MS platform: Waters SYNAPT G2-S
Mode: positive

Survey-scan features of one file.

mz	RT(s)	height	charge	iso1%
279.139	72	6.6e2	-	-
124.036	72	6.0e2	-	-
307.151	72	5.8e2	-	-
385.145	72	5.6e2	-	-
107.009	72	4.4e2	-	-
205.119	72	4.0e2	-	-
272.092	73	1.4e3	-	-
336.114	73	1.1e3	-	-
242.101	73	1.0e3	-	-
306.043	73	8.0e2	-	-
253.156	73	7.8e2	-	-
271.046	73	7.0e2	-	-
251.064	73	7.0e2	-	-
319.151	73	6.4e2	-	-
232.028	73	6.4e2	-	-
234.085	73	6.4e2	-	-
278.062	73	6.1e2	-	-
252.105	73	5.5e2	-	-
288.084	73	5.5e2	-	-
292.118	73	5.1e2	-	-
265.105	73	4.4e2	-	-
143.041	74	1.9e3	1	19
293.136	74	1.8e3	-	-
251.150	74	1.7e3	-	-
397.163	74	1.1e3	-	-
269.079	74	6.6e2	-	-
328.118	74	5.8e2	-	-
198.076	74	5.1e2	-	-
405.130	74	5.0e2	-	-
339.122	74	4.9e2	-	-
370.133	74	4.1e2	-	-
231.140	74	3.8e2	-	-
170.081	75	1.5e3	-	-
210.076	75	1.5e3	-	-
270.095	75	9.7e2	-	-
373.182	75	9.4e2	-	-
232.082	75	7.9e2	-	-
273.095	75	7.3e2	-	-
444.124	75	7.0e2	-	-
226.121	75	5.6e2	-	-
195.099	75	5.1e2	-	-
110.060	75	5.0e2	-	-
125.096	75	4.9e2	-	-
315.138	75	4.7e2	-	-
182.055	75	4.6e2	-	-
555.308	75	4.2e2	-	-
359.129	75	3.9e2	-	-
216.064	76	1.8e3	-	-
134.071	76	1.5e3	-	-
254.100	76	1.3e3	-	-
292.060	76	1.1e3	-	-
233.092	76	1.1e3	-	-
403.133	76	1.1e3	-	-
269.112	76	1.1e3	-	-
335.099	76	1.1e3	-	-
309.108	76	9.7e2	-	-
130.086	76	9.4e2	-	-
186.088	76	8.4e2	-	-
323.108	76	8.2e2	-	-
309.168	76	7.6e2	-	-
308.086	76	7.5e2	-	-
248.101	76	7.4e2	-	-
452.132	76	6.7e2	-	-
190.133	76	6.6e2	-	-
460.101	76	5.8e2	-	-
267.119	76	5.6e2	-	-
424.156	76	5.6e2	-	-
317.098	76	5.5e2	-	-
219.115	76	5.4e2	-	-
359.169	76	4.9e2	-	-
437.158	76	4.6e2	-	-
394.147	76	4.3e2	-	-
350.083	76	4.1e2	-	-
255.104	76	4.0e2	-	-
328.145	77	1.9e3	-	-
226.068	77	1.8e3	-	-
324.058	77	1.7e3	-	-
358.146	77	1.1e3	-	-
303.139	77	1.1e3	-	-
297.166	77	8.9e2	-	-
227.101	77	8.8e2	-	-
283.051	77	8.8e2	-	-
269.135	77	8.7e2	-	-
224.060	77	8.2e2	-	-
326.045	77	8.0e2	-	-
228.101	77	7.9e2	-	-
279.093	77	7.2e2	-	-
265.122	77	7.1e2	-	-
337.161	77	7.0e2	-	-
214.107	77	6.6e2	-	-
239.034	77	6.0e2	-	-
387.138	77	5.8e2	-	-
276.125	77	5.6e2	-	-
284.076	77	5.5e2	-	-
293.152	77	5.5e2	-	-
261.123	77	5.4e2	-	-
251.127	77	4.9e2	-	-
180.069	77	4.9e2	-	-
335.146	77	4.6e2	-	-
173.093	77	4.4e2	-	-
229.155	77	4.2e2	-	-
225.108	77	4.1e2	-	-
250.071	77	4.0e2	-	-
350.121	77	3.7e2	-	-
310.071	78	1.9e3	-	-
256.114	78	1.8e3	-	-
257.113	78	1.5e3	-	-
263.095	78	1.4e3	-	-
301.125	78	1.3e3	-	-
413.120	78	1.2e3	-	-
240.086	78	1.2e3	-	-
457.088	78	1.1e3	-	-
409.163	78	1.0e3	-	-
271.048	78	9.2e2	-	-
389.156	78	8.9e2	-	-
300.084	78	8.6e2	-	-
224.112	78	7.8e2	-	-
405.135	78	7.4e2	-	-
195.076	78	7.1e2	-	-
193.071	78	6.9e2	-	-
236.090	78	6.8e2	-	-
313.129	78	6.7e2	-	-
325.144	78	6.6e2	-	-
215.066	78	6.5e2	-	-
345.151	78	6.2e2	-	-
128.081	78	5.3e2	-	-
277.141	78	5.1e2	-	-
266.099	78	5.0e2	-	-
260.113	78	4.8e2	-	-
553.292	78	4.7e2	-	-
315.092	78	4.7e2	-	-
317.154	78	4.5e2	-	-
246.022	79	1.8e3	-	-
155.081	79	1.6e3	-	-
329.154	79	1.6e3	-	-
197.103	79	1.4e3	-	-
397.145	79	1.3e3	-	-
401.154	79	1.2e3	1	39
249.109	79	1.2e3	-	-
381.186	79	1.1e3	1	34
275.125	79	1.0e3	-	-
239.103	79	1.0e3	-	-
261.098	79	1.0e3	-	-
138.055	79	1.0e3	-	-
273.091	79	9.0e2	-	-
252.084	79	8.8e2	-	-
441.114	79	8.5e2	-	-
119.035	79	8.4e2	-	-
431.116	79	8.1e2	-	-
301.212	79	7.7e2	-	-
150.066	79	7.2e2	-	-
291.121	79	7.1e2	-	-
419.114	79	7.0e2	-	-
226.108	79	7.0e2	-	-
281.136	79	6.3e2	-	-
223.094	79	6.2e2	-	-
185.099	79	6.0e2	-	-
425.102	79	6.0e2	-	-
178.097	79	5.8e2	-	-
357.133	79	5.7e2	-	-
192.087	79	5.2e2	-	-
262.105	79	4.9e2	-	-
218.078	79	4.8e2	-	-
267.102	79	4.5e2	-	-
404.113	79	4.5e2	-	-
271.095	79	4.4e2	-	-
186.123	79	4.4e2	-	-
180.088	80	1.8e3	-	-
238.105	80	1.7e3	-	-
393.187	80	1.3e3	-	-
230.138	80	1.1e3	-	-
417.133	80	1.1e3	-	-
123.079	80	1.1e3	-	-
206.080	80	9.4e2	-	-
222.019	80	8.1e2	-	-
321.167	80	7.8e2	-	-
379.170	80	7.6e2	-	-
283.111	80	7.1e2	-	-
310.146	80	7.0e2	-	-
373.240	80	6.9e2	-	-
222.110	80	6.5e2	-	-
200.091	80	6.4e2	-	-
330.226	80	6.4e2	-	-
211.108	80	5.9e2	-	-
205.100	80	5.4e2	-	-
437.162	80	5.2e2	-	-
391.171	80	5.0e2	-	-
400.268	80	5.0e2	-	-
226.179	80	4.8e2	-	-
402.174	80	4.6e2	-	-
407.147	80	4.4e2	-	-
249.071	80	4.3e2	-	-
216.101	80	4.0e2	-	-
125.020	80	3.6e2	-	-
410.178	81	8.6e2	-	-
198.131	81	6.8e2	-	-
262.067	81	6.1e2	-	-
229.118	81	5.4e2	-	-
203.109	81	5.0e2	-	-
220.136	81	4.8e2	-	-
403.115	81	4.5e2	-	-
298.201	81	4.3e2	-	-
209.153	81	3.9e2	-	-
356.241	81	3.6e2	-	-
305.303	83	1.3e3	-	-
159.007	83	8.9e2	-	-
203.062	83	8.8e2	-	-
419.133	83	7.1e2	-	-
486.501	83	5.4e2	-	-
362.368	83	3.9e2	-	-
194.117	84	1.4e3	-	-
124.024	84	1.2e3	-	-
515.535	84	4.5e2	-	-
244.117	85	1.3e3	-	-
190.122	85	9.6e2	-	-
445.111	85	8.6e2	-	-
212.164	85	7.9e2	-	-
143.082	85	7.9e2	-	-
111.092	85	6.7e2	-	-
126.021	85	5.1e2	-	-
209.115	85	4.9e2	-	-
308.105	85	4.6e2	-	-
200.129	85	4.4e2	-	-
153.066	85	4.4e2	-	-
146.080	85	4.4e2	-	-
240.159	85	4.3e2	-	-
289.046	86	2.0e3	1	14
436.158	86	1.5e3	-	-
383.111	86	1.2e3	-	-
105.069	86	8.0e2	-	-
155.118	86	7.1e2	-	-
123.044	86	5.8e2	-	-
228.127	86	4.9e2	-	-
235.133	86	4.9e2	-	-
253.153	86	4.7e2	-	-
191.106	86	4.6e2	-	-
187.122	87	1.1e3	-	-
175.148	87	8.1e2	-	-
181.133	87	6.9e2	-	-
107.085	87	4.3e2	-	-
124.087	87	3.7e2	-	-
367.157	88	1.1e3	-	-
131.068	88	6.7e2	-	-
153.102	88	5.2e2	-	-
175.987	88	3.6e2	-	-
180.102	89	8.3e2	-	-
212.128	89	5.5e2	-	-
211.144	89	5.4e2	-	-
269.107	90	1.0e3	-	-
208.064	90	5.9e2	-	-
201.160	90	5.1e2	-	-
130.049	90	4.3e2	-	-
152.107	91	1.3e3	-	-
449.106	91	1.2e3	-	-
154.061	91	4.9e2	-	-
208.133	91	4.4e2	-	-
255.068	91	3.9e2	-	-
274.079	92	5.9e2	-	-
140.053	93	1.2e3	-	-
489.101	93	5.3e2	-	-
496.339	94	5.6e2	-	-
152.065	94	4.0e2	-	-
191.052	95	7.2e2	-	-
212.034	95	5.8e2	-	-
158.059	95	3.8e2	-	-
144.080	96	1.9e3	-	-
127.039	96	1.9e3	-	-
196.056	96	9.5e2	1	24
482.359	96	7.7e2	-	-
758.216	96	4.3e2	-	-
124.024	97	1.1e3	-	-
136.048	99	8.3e2	-	-
122.024	99	7.7e2	-	-
248.149	99	4.1e2	-	-
122.048	100	4.2e2	-	-
115.062	101	6.2e2	-	-
208.070	101	5.4e2	-	-
210.185	102	1.7e3	-	-
104.107	102	1.4e3	-	-
185.070	102	1.1e3	-	-
300.216	105	1.2e3	-	-
194.154	105	5.6e2	-	-
280.093	105	4.5e2	-	-
371.166	106	4.4e2	-	-
154.097	107	5.9e2	-	-
211.144	108	7.4e2	-	-
143.082	108	5.0e2	-	-
184.133	109	9.7e2	-	-
213.123	109	8.5e2	-	-
178.134	109	7.0e2	-	-
209.099	109	3.7e2	-	-
169.133	110	1.6e3	-	-
298.200	110	1.2e3	-	-
226.082	110	1.0e3	-	-
469.071	110	3.9e2	-	-
441.112	110	3.6e2	-	-
124.050	111	1.5e3	-	-
180.149	111	1.4e3	-	-
120.044	111	9.7e2	-	-
269.076	111	8.0e2	-	-
109.101	111	5.1e2	-	-
126.091	111	4.4e2	-	-
229.118	111	4.4e2	-	-
126.055	111	3.9e2	-	-
134.096	112	1.3e3	-	-
162.055	112	1.3e3	-	-
209.128	112	1.1e3	-	-
154.072	112	1.0e3	-	-
197.128	112	8.5e2	-	-
121.039	112	7.8e2	-	-
148.076	112	7.5e2	-	-
275.109	112	7.2e2	-	-
317.215	112	7.0e2	-	-
216.102	112	6.5e2	-	-
259.078	112	5.3e2	-	-
265.153	112	5.1e2	-	-
126.077	112	4.4e2	-	-
219.138	112	3.8e2	-	-
449.105	113	1.8e3	1	25
150.054	113	1.2e3	-	-
374.252	113	1.1e3	1	18
239.138	113	1.0e3	-	-
301.210	113	8.4e2	-	-
212.091	113	6.8e2	-	-
194.081	113	5.4e2	-	-
167.056	113	4.8e2	-	-
103.054	113	4.8e2	-	-
272.094	113	4.6e2	-	-
252.122	113	4.3e2	-	-
297.056	113	4.1e2	-	-
170.092	115	1.2e3	-	-
192.101	115	1.2e3	-	-
231.140	115	9.7e2	-	-
241.041	115	8.5e2	-	-
215.102	115	8.4e2	-	-
191.081	115	7.3e2	-	-
163.041	115	5.8e2	-	-
121.101	115	4.7e2	-	-
115.052	115	4.4e2	-	-
135.117	115	4.3e2	-	-
123.080	115	3.9e2	-	-
312.130	115	3.8e2	-	-
151.075	116	1.4e3	-	-
230.138	116	1.0e3	-	-
182.081	116	7.3e2	-	-
283.129	116	6.6e2	-	-
190.061	116	6.5e2	-	-
356.242	116	5.4e2	-	-
224.125	116	5.0e2	-	-
168.079	116	4.8e2	-	-
163.111	116	4.2e2	-	-
238.142	116	3.8e2	-	-
115.086	117	1.6e3	-	-
219.113	117	1.1e3	-	-
135.080	117	1.1e3	-	-
372.237	117	1.0e3	-	-
348.045	117	1.0e3	-	-
246.133	117	8.3e2	-	-
198.043	117	6.3e2	-	-
136.039	117	5.1e2	-	-
285.334	117	5.1e2	-	-
231.113	117	4.6e2	-	-
299.159	117	4.3e2	-	-
212.127	117	4.0e2	-	-
226.038	118	1.1e3	-	-
178.024	118	9.0e2	-	-
170.035	118	8.0e2	-	-
319.126	118	8.0e2	-	-
141.102	118	5.8e2	-	-
196.998	118	4.9e2	-	-
214.108	118	4.5e2	-	-
210.112	118	4.5e2	-	-
298.116	118	4.4e2	-	-
309.144	118	4.4e2	-	-
364.023	118	4.3e2	-	-
180.087	119	1.4e3	-	-
271.092	119	1.2e3	-	-
202.107	119	1.0e3	-	-
685.200	119	8.0e2	-	-
159.114	119	6.7e2	-	-
257.046	119	6.1e2	-	-
610.181	119	5.8e2	1	61
156.084	119	5.7e2	-	-
197.091	119	5.6e2	-	-
223.144	119	5.2e2	-	-
330.227	119	4.1e2	-	-
228.122	119	3.8e2	-	-
238.105	119	3.8e2	-	-
170.536	119	3.7e2	-	-
258.081	119	3.7e2	-	-
190.144	119	3.6e2	-	-
206.080	119	3.6e2	-	-
179.081	120	1.7e3	-	-
146.117	120	1.4e3	-	-
257.030	120	1.3e3	-	-
416.263	120	1.3e3	-	-
204.068	120	1.3e3	-	-
633.180	120	1.2e3	-	-
200.091	120	1.1e3	-	-
301.212	120	9.0e2	-	-
